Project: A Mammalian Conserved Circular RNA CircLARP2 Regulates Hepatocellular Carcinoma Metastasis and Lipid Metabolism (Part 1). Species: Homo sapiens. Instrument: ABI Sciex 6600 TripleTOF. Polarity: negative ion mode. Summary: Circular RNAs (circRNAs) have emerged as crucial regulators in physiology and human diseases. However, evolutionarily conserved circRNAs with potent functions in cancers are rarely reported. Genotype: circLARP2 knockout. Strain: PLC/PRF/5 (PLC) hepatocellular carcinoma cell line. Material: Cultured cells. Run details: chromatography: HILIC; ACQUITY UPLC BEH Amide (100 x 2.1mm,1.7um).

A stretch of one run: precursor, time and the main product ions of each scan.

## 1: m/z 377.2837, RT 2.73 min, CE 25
93.0153 <3>
104.9528 <5>
111.0556 <9>
124.0635 <4>
174.9552 <6>
276.2693 <10>
305.2982 <4>
333.2922 <100>
377.2833 <52>

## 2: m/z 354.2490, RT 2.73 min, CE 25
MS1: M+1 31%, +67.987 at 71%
148.9569 <40>
183.9132 <35>
213.8454 <66>
218.9820 <100>

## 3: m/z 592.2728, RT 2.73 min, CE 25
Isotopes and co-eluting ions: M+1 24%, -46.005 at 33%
96.9289 <14>
112.9846 <15>
166.1106 <13>
174.9558 <39>
266.0182 <14>
304.9138 <40>
320.8890 <16>
503.2842 <24>
547.2730 <61>
592.2727 <100>

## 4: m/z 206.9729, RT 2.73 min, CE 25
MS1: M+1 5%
118.9924 <14>
162.9826 <100>
206.9729 <47>

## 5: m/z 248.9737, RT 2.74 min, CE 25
112.9849 <100>
136.9097 <3>
180.9118 <14>
180.9230 <9>
180.9722 <3>
248.9740 <71>

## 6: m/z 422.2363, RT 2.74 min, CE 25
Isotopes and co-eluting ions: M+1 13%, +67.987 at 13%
100.9673 <100>
218.9836 <35>
354.2476 <45>
366.6873 <28>
422.2318 <58>

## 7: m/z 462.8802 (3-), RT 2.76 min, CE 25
77.0134 <14>
82.7086 <14>
89.4931 <13>
112.9846 <29>
150.3306 <14>
168.9681 <14>
174.9559 <100>
190.9276 <81>
216.8122 <15>
242.9437 <79>
259.8127 <15>
325.7422 <18>
326.9102 <31>
327.2350 <26>
394.8890 <16>
395.2200 <54>
521.7186 <15>
610.5607 <15>

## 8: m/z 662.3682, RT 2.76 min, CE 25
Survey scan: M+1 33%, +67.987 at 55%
112.9850 <100>
117.0529 <13>
174.9556 <33>
185.1723 <11>
412.1871 <16>
458.1943 <52>
488.1077 <13>
583.5409 <12>

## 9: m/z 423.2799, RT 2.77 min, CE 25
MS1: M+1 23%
96.9589 <3>
174.9574 <2>
197.9211 <1>
215.1006 <3>
218.9824 <3>
308.8896 <1>
423.2801 <100>

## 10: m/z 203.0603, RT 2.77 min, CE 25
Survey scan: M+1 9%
114.9380 <9>
118.9653 <9>
156.9550 <2>
156.9989 <5>
158.9974 <5>
161.0129 <100>
184.8763 <2>
184.9497 <3>
201.0448 <3>
203.0604 <21>

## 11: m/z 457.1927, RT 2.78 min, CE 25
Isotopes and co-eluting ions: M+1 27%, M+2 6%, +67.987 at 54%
87.9653 <2>
118.9655 <5>
160.9765 <13>
174.1244 <2>
174.9558 <30>
252.9124 <2>
276.8970 <3>
304.9149 <5>
320.8846 <2>
457.1933 <100>

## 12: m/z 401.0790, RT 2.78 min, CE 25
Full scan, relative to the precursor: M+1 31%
112.9849 <64>
123.1313 <12>
174.9565 <17>
248.9048 <11>
264.8755 <18>
264.9391 <14>
307.0271 <11>
313.0992 <52>
331.1103 <100>
357.0883 <90>
401.0787 <12>

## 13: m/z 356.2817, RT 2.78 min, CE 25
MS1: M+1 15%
112.9848 <34>
158.9775 <24>
174.9566 <100>
219.9312 <19>
232.2596 <17>
248.9029 <25>
288.9360 <51>

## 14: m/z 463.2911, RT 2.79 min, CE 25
96.9592 <13>
112.9850 <13>
146.9386 <6>
174.9555 <25>
190.9290 <18>
216.1297 <5>
216.1514 <4>
242.9441 <12>
258.9239 <4>
327.2323 <10>
395.2226 <14>
432.4070 <4>
463.2897 <100>

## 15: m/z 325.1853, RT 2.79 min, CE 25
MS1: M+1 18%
108.9227 <3>
144.9030 <3>
144.9429 <5>
146.9610 <5>
174.9554 <11>
178.9489 <4>
188.9312 <4>
188.9495 <5>
189.0082 <18>
214.1324 <9>
279.8530 <3>
293.8162 <2>
296.8741 <3>
301.9413 <3>
325.1846 <100>

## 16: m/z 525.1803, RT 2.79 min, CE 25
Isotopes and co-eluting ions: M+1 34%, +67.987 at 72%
146.9612 <7>
174.9561 <81>
276.9000 <6>
304.9143 <23>
320.8864 <9>
362.9045 <5>
428.3757 <5>
457.1934 <100>

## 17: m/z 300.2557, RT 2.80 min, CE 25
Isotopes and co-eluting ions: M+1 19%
164.9270 <100>
168.0930 <10>
174.9553 <22>
183.9133 <17>
187.9422 <32>
214.1355 <23>

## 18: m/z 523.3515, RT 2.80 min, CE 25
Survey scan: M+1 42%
126.8906 <92>
154.9867 <88>
174.9565 <93>
217.9836 <98>
493.2177 <100>

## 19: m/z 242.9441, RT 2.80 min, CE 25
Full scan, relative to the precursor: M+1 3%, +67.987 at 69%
146.9608 <29>
174.9559 <100>

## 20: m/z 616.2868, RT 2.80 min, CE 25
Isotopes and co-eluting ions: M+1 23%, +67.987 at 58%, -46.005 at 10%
112.9856 <6>
163.9939 <7>
196.0385 <16>
215.9069 <11>
283.2660 <57>
304.9176 <8>
421.9383 <7>
468.1259 <7>
480.3114 <100>
548.2930 <17>
603.0783 <7>

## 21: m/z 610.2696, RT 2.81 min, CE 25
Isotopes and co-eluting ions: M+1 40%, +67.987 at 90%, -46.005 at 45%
196.0376 <18>
276.1496 <9>
298.0023 <45>
377.0312 <8>
564.2631 <100>
604.8510 <10>

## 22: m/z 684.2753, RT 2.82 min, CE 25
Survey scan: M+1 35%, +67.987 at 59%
112.9851 <41>
158.9400 <9>
174.9562 <11>
196.0383 <14>
283.2661 <74>
480.3117 <100>
548.2980 <33>

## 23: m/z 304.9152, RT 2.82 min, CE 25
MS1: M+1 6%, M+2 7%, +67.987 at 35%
146.9608 <18>
174.9559 <100>
304.9147 <3>

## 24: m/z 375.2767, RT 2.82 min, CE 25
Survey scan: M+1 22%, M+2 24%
76.9904 <21>
102.9560 <100>
112.9855 <39>
174.9555 <25>
238.8753 <28>
291.0924 <58>
359.1543 <56>

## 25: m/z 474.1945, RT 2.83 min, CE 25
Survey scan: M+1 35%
103.9193 <14>
146.9748 <20>
190.9646 <100>
215.8761 <22>
357.1772 <43>
385.8343 <10>
401.1641 <35>
474.1939 <28>

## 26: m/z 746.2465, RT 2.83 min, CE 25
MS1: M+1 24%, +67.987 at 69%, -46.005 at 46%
112.9845 <47>
174.9556 <66>
294.2279 <30>
304.9381 <38>
325.9955 <41>
372.9236 <38>
564.2648 <100>
632.2553 <59>
732.7283 <41>

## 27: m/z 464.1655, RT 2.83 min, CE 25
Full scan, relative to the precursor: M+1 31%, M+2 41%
174.9559 <28>
180.9362 <100>
182.8528 <21>
191.9465 <31>
213.9450 <62>
301.8994 <31>
309.9181 <16>
326.3582 <15>
347.1450 <64>
391.1364 <66>
400.9407 <18>
464.1610 <35>

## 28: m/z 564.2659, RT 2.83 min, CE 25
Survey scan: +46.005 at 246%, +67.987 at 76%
164.9264 <7>
174.9557 <7>
196.0378 <34>
262.9952 <7>
279.9911 <12>
283.2650 <15>
298.0025 <9>
301.9023 <7>
304.9153 <9>
326.3116 <7>
403.1973 <21>
428.2715 <13>
440.2361 <7>
447.1850 <7>
448.2327 <6>
518.2588 <11>
564.2619 <100>

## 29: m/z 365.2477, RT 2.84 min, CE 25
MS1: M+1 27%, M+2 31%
124.1169 <33>
160.9757 <60>
174.9558 <100>
214.2143 <62>
235.9270 <40>
301.9470 <40>

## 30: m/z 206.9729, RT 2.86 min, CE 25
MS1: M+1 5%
118.9924 <13>
162.9826 <100>
206.9730 <49>
